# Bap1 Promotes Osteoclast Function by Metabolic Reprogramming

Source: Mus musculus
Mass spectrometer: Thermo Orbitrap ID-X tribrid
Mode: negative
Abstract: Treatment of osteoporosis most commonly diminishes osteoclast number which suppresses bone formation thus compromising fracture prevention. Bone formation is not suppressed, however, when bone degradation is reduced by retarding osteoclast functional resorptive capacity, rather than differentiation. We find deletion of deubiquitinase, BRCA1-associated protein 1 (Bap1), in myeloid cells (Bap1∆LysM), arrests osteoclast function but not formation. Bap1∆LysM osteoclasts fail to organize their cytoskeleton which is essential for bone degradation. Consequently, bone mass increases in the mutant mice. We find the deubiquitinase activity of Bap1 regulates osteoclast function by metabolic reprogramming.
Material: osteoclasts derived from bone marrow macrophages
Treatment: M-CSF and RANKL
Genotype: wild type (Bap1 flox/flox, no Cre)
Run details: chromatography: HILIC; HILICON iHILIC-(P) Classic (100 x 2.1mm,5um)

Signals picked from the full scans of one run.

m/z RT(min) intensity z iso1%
227.165 4.73 2.1e3 - -
199.061 4.73 1.6e3 - -
179.056 4.76 2.4e4 - -
143.035 4.76 1.5e4 - -
113.024 4.76 1.0e4 - -
71.014 4.76 9.6e3 - -
367.105 4.76 7.5e3 - -
160.949 4.76 2.7e3 - -
784.155 4.79 1.5e4 1 34
391.570 4.79 1.5e4 2 35
784.142 4.79 1.4e4 - -
190.018 4.79 4.1e3 - -
140.035 4.79 2.6e3 - -
153.017 4.79 1.9e3 - -
101.024 4.82 2.4e4 - -
176.056 4.82 1.7e4 - -
341.146 4.82 1.0e4 - -
100.040 4.82 8.4e3 - -
158.046 4.82 5.7e3 - -
309.095 4.82 5.7e3 - -
88.988 4.82 3.1e3 - -
482.063 4.82 2.6e3 - -
105.046 4.82 1.8e3 - -
89.025 4.85 3.4e4 - -
112.052 4.85 3.3e4 - -
565.171 4.85 1.4e4 - -
119.035 4.85 1.3e4 - -
282.075 4.85 1.2e4 - -
529.186 4.85 9.3e3 - -
91.040 4.85 8.3e3 - -
400.129 4.85 5.9e3 - -
127.897 4.85 5.1e3 - -
404.143 4.85 5.0e3 - -
185.082 4.85 4.4e3 - -
803.903 4.85 4.3e3 - -
278.034 4.85 4.2e3 - -
212.835 4.85 3.5e3 - -
205.072 4.85 3.4e3 - -
70.521 4.85 3.3e3 - -
137.024 4.85 3.2e3 - -
87.003 4.85 2.4e3 - -
283.082 4.88 2.6e4 - -
91.030 4.88 2.3e4 - -
589.205 4.88 2.1e4 - -
565.178 4.88 1.7e4 - -
173.496 4.88 1.6e4 - -
125.900 4.88 1.4e4 - -
304.066 4.88 9.1e3 - -
874.288 4.88 8.6e3 - -
529.192 4.88 8.6e3 - -
567.274 4.88 7.8e3 - -
73.029 4.88 6.8e3 - -
220.083 4.88 5.1e3 - -
130.041 4.88 4.2e3 - -
214.833 4.88 3.9e3 - -
325.184 4.88 3.5e3 - -
173.045 4.88 3.4e3 - -
129.030 4.88 3.1e3 - -
172.063 4.88 3.0e3 - -
231.099 4.88 2.9e3 - -
132.057 4.88 2.8e3 - -
99.009 4.88 2.6e3 - -
126.056 4.88 2.3e3 - -
154.051 4.88 2.0e3 - -
145.041 4.88 1.9e3 - -
155.035 4.88 1.7e3 - -
103.004 4.91 3.7e4 - -
589.212 4.91 3.6e4 1 27
123.902 4.91 3.4e4 - -
308.087 4.91 3.4e4 - -
330.081 4.91 1.9e4 - -
309.097 4.91 1.9e4 - -
281.249 4.91 1.8e4 1 21
284.268 4.91 1.5e4 - -
125.899 4.91 1.1e4 - -
68.580 4.91 1.1e4 - -
567.281 4.91 1.0e4 - -
344.075 4.91 1.0e4 - -
900.302 4.91 9.3e3 - -
279.233 4.91 7.3e3 - -
87.045 4.91 6.3e3 - -
283.136 4.91 6.3e3 - -
334.095 4.91 6.2e3 - -
318.061 4.91 6.1e3 - -
519.189 4.91 5.1e3 - -
70.522 4.91 4.4e3 - -
624.196 4.91 3.8e3 - -
346.072 4.91 3.6e3 - -
194.046 4.91 3.1e3 - -
311.169 4.91 3.1e3 - -
613.175 4.91 3.1e3 - -
108.046 4.91 2.9e3 - -
68.690 4.91 2.6e3 - -
228.205 4.91 2.4e3 - -
68.691 4.91 2.3e3 - -
76.970 4.94 3.5e4 - -
170.046 4.94 2.7e4 - -
486.711 4.94 1.7e4 2 62
68.579 4.94 1.7e4 - -
292.167 4.94 1.6e4 - -
